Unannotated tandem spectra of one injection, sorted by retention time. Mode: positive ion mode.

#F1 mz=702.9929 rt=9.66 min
(283.264) 85 | (284.267) 20 | (311.294) 79 | (312.298) 19 | (377.215) 4 |
(421.238) 4 | (702.991) 100

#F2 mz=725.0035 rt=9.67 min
(283.263) 73 | (284.266) 16 | (311.294) 77 | (312.297) 21 | (313.300) 3 |
(333.189) 2 | (377.214) 4 | (421.239) 3 | (725.003) 100

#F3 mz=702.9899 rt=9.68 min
(283.263) 74 | (284.265) 16 | (311.294) 76 | (312.297) 19 | (313.300) 3 |
(377.214) 4 | (702.990) 100

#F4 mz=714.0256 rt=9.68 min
(283.263) 8 | (311.294) 100 | (312.297) 22

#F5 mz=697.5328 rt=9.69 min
(283.263) 99 | (284.266) 16 | (311.294) 100 | (312.297) 21

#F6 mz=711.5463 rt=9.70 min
(283.262) 7 | (311.294) 100 | (312.296) 20

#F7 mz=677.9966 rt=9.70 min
(95.086) 5 | (177.113) 3 | (283.262) 100 | (284.265) 27 | (285.269) 5 |
(309.272) 3 | (311.294) 100 | (312.296) 20 | (313.301) 6 | (363.212) 3 |
(377.212) 6 | (421.236) 4 | (455.303) 3 | (675.514) 4

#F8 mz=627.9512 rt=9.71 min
(211.205) 10 | (227.201) 43 | (228.199) 14 | (233.072) 15 | (255.230) 92 |
(256.236) 19 | (257.237) 8 | (263.157) 7 | (265.140) 7 | (283.262) 100 |
(284.267) 26 | (311.292) 32 | (312.297) 8 | (315.156) 18 | (316.160) 7 |
(317.168) 12 | (343.191) 9 | (345.205) 16 | (345.242) 9 | (346.203) 8 |
(377.213) 8 | (421.246) 7

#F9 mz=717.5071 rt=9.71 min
(283.262) 41 | (284.266) 6 | (311.293) 100 | (312.297) 30 | (313.299) 3 |
(377.214) 4 | (421.237) 3 | (431.276) 5 | (715.537) 4 | (717.508) 23

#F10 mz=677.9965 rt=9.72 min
(283.262) 100 | (284.265) 23 | (285.266) 3 | (311.293) 87 | (312.296) 26 |
(313.302) 4 | (377.215) 4

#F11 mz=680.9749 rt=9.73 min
(283.262) 86 | (284.265) 19 | (311.293) 76 | (312.296) 22 | (313.300) 3 |
(377.212) 5 | (421.238) 4 | (680.975) 100

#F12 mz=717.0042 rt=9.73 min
(283.262) 9 | (311.293) 100 | (312.297) 22 | (313.300) 4 | (401.227) 4 |
(421.239) 5 | (431.277) 4 | (680.471) 5 | (680.970) 3 | (714.531) 3 |
(717.004) 42

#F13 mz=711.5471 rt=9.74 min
(283.262) 3 | (311.294) 100 | (312.296) 19 | (313.297) 5 | (401.229) 6 |
(680.472) 6 | (680.972) 5

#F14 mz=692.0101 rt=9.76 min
(283.261) 4 | (311.293) 100 | (312.297) 24 | (313.301) 3 | (689.530) 3

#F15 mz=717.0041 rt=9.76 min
(109.102) 4 | (283.262) 8 | (309.279) 4 | (311.293) 100 | (312.296) 24 |
(313.299) 5 | (401.230) 3 | (431.275) 5 | (680.473) 16 | (680.976) 9 |
(681.484) 6 | (714.524) 4 | (715.499) 8 | (717.002) 37

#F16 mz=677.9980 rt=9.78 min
(283.263) 100 | (284.266) 18 | (311.294) 100 | (312.297) 22

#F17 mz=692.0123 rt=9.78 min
(311.294) 100 | (312.297) 28 | (313.301) 3

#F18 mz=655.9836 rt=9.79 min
(283.263) 89 | (284.266) 21 | (311.294) 100 | (312.297) 25 | (317.172) 9 |
(318.178) 3 | (377.210) 4

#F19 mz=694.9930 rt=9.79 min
(283.262) 11 | (311.294) 100 | (312.298) 23 | (313.300) 4 | (377.213) 3 |
(658.460) 4 | (694.992) 48

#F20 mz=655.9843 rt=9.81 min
(95.086) 3 | (283.263) 96 | (284.266) 22 | (311.294) 100 | (312.298) 24 |
(317.171) 5

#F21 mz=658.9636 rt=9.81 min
(283.262) 77 | (284.266) 17 | (311.294) 60 | (312.298) 21 | (317.172) 7 |
(347.217) 3 | (361.234) 3 | (377.214) 3 | (658.963) 100

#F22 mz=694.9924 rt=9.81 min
(283.263) 7 | (311.294) 100 | (312.298) 22 | (313.300) 6 | (377.216) 3 |
(658.460) 5 | (658.961) 5 | (659.464) 4 | (694.992) 54

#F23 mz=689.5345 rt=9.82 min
(311.294) 100 | (312.298) 22 | (431.274) 4 | (658.461) 7 | (658.964) 4 |
(687.510) 3

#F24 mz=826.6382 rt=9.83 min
(179.097) 12 | (232.133) 11 | (283.260) 52 | (284.266) 21 | (285.267) 11 |
(307.268) 12 | (311.270) 14 | (417.364) 11 | (485.306) 17 | (501.279) 11 |
(658.468) 43 | (658.958) 12 | (659.458) 17 | (680.463) 20 | (681.484) 14 |
(692.510) 12 | (694.998) 12 | (745.554) 11 | (821.043) 15 | (823.606) 12 |
(825.025) 14 | (826.643) 100

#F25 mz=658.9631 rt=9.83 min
(283.263) 50 | (284.266) 13 | (285.270) 2 | (311.294) 54 | (312.296) 15 |
(313.299) 3 | (317.172) 4 | (347.220) 2 | (377.214) 2 | (658.964) 100

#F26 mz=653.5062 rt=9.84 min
(283.263) 100 | (284.266) 17 | (311.294) 95 | (312.296) 21

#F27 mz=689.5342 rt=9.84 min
(309.277) 4 | (311.294) 100 | (312.297) 22 | (431.275) 7 | (658.459) 13 |
(658.962) 3 | (686.795) 3 | (687.517) 5 | (689.528) 5

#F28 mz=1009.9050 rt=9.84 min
(89.060) 43 | (115.074) 19 | (119.053) 99 | (133.086) 57 | (145.069) 24 |
(147.047) 78 | (159.101) 25 | (163.079) 66 | (167.055) 16 | (177.111) 32 |
(189.094) 29 | (191.072) 20 | (207.104) 100 | (208.107) 15 | (221.081) 18 |
(221.139) 15 | (225.043) 16 | (239.096) 35 | (251.132) 54 | (283.264) 20 |
(299.059) 29 | (355.071) 17

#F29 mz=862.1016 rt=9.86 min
(283.263) 100 | (284.266) 19 | (311.294) 3 | (377.215) 3 | (862.098) 4

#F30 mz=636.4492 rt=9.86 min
(95.089) 6 | (151.108) 4 | (269.241) 4 | (283.263) 78 | (284.266) 17 |
(285.272) 5 | (299.167) 4 | (311.294) 64 | (312.296) 22 | (321.200) 4 |
(327.157) 3 | (327.194) 3 | (333.188) 3 | (348.223) 7 | (377.210) 4 |
(385.225) 4 | (421.236) 7 | (455.318) 3 | (557.362) 4 | (633.515) 5 |
(634.477) 3 | (636.448) 100

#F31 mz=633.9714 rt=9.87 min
(109.102) 3 | (123.119) 4 | (181.085) 5 | (209.079) 17 | (210.084) 5 |
(255.234) 7 | (269.249) 6 | (283.262) 100 | (283.721) 4 | (284.267) 25 |
(311.294) 82 | (312.296) 13 | (313.298) 6 | (319.184) 4 | (320.183) 4 |
(347.219) 86 | (348.224) 22 | (349.225) 5 | (377.220) 5 | (421.241) 4 |
(557.363) 6 | (631.480) 15

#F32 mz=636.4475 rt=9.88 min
(95.086) 2 | (97.105) 2 | (109.101) 2 | (209.076) 2 | (267.266) 2 |
(283.262) 55 | (284.264) 13 | (285.265) 2 | (299.159) 2 | (311.292) 52 |
(312.298) 11 | (313.300) 2 | (333.187) 3 | (348.222) 3 | (349.218) 2 |
(377.214) 2 | (443.245) 2 | (485.311) 2 | (527.349) 2 | (633.507) 2 |
(636.447) 100

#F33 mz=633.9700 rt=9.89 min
(209.079) 11 | (210.082) 3 | (283.262) 100 | (284.266) 23 | (311.294) 89 |
(312.297) 22 | (333.190) 4 | (347.218) 64 | (348.221) 18 | (421.240) 3 |
(631.480) 14

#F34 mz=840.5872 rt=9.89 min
(283.262) 100 | (284.265) 23 | (311.292) 3 | (377.212) 4 | (840.585) 4

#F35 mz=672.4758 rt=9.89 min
(109.100) 3 | (283.261) 5 | (311.294) 100 | (312.296) 28 | (313.301) 4 |
(359.216) 5 | (361.233) 4 | (377.210) 3 | (636.444) 8 | (636.948) 3 |
(637.445) 4 | (669.441) 4 | (672.475) 79

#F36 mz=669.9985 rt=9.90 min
(309.277) 4 | (311.293) 100 | (312.296) 32 | (359.217) 3 | (421.238) 4 |
(636.446) 5

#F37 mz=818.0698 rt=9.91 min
(283.262) 100 | (284.265) 23

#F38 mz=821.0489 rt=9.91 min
(283.261) 100 | (284.265) 23 | (285.269) 5 | (311.291) 4 | (377.216) 4 |
(818.070) 4 | (818.575) 6 | (821.049) 67

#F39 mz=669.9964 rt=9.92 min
(283.260) 3 | (309.277) 5 | (311.293) 100 | (312.297) 24 | (313.300) 3 |
(359.217) 3 | (361.230) 3 | (636.944) 7

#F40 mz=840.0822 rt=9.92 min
(133.086) 3 | (255.230) 6 | (283.261) 100 | (284.265) 27 | (285.266) 3 |
(311.294) 5 | (840.081) 5

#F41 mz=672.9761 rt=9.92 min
(267.265) 3 | (283.259) 6 | (311.292) 100 | (312.297) 27 | (313.300) 6 |
(361.231) 4 | (636.446) 11 | (636.947) 12 | (637.447) 4 | (671.465) 4 |
(672.975) 88

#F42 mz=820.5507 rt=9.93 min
(283.263) 100 | (284.266) 20 | (311.294) 4 | (818.073) 5 | (818.570) 5 |
(820.552) 77

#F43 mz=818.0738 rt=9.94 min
(255.232) 3 | (283.263) 100 | (284.267) 22 | (311.293) 4 | (377.212) 4

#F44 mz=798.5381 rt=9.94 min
(283.262) 80 | (284.267) 19 | (285.267) 3 | (311.294) 6 | (377.214) 4 |
(796.063) 3 | (798.538) 100

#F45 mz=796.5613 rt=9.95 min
(283.262) 100 | (284.266) 26 | (311.293) 10 | (312.299) 4 | (377.214) 3 |
(796.560) 5

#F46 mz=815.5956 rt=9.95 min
(283.262) 100 | (284.265) 19 | (311.292) 14 | (312.297) 3 | (377.218) 3 |
(421.241) 5 | (813.587) 4

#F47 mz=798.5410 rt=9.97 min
(97.064) 11 | (216.922) 14 | (226.956) 19 | (283.263) 100 | (284.269) 35 |
(311.298) 41 | (352.907) 15 | (387.274) 11 | (430.910) 13 | (506.790) 12 |
(638.359) 11 | (770.311) 16 | (770.681) 11 | (772.473) 12 | (778.863) 11 |
(782.719) 11 | (785.301) 12 | (796.239) 17 | (796.507) 12 | (796.555) 13 |
(796.885) 20 | (798.542) 66

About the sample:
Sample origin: Homo sapiens
Acquired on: maXis
Sample: material: face skin swab; treatment: immunosuppressant therapy after organ transplant; clinical group: transplant recipients, chronic illness; extract: methanol 100%; side: Left; time: clinic visit; method: reverse phase C18, ESI positive, maXis Impact HD
Study: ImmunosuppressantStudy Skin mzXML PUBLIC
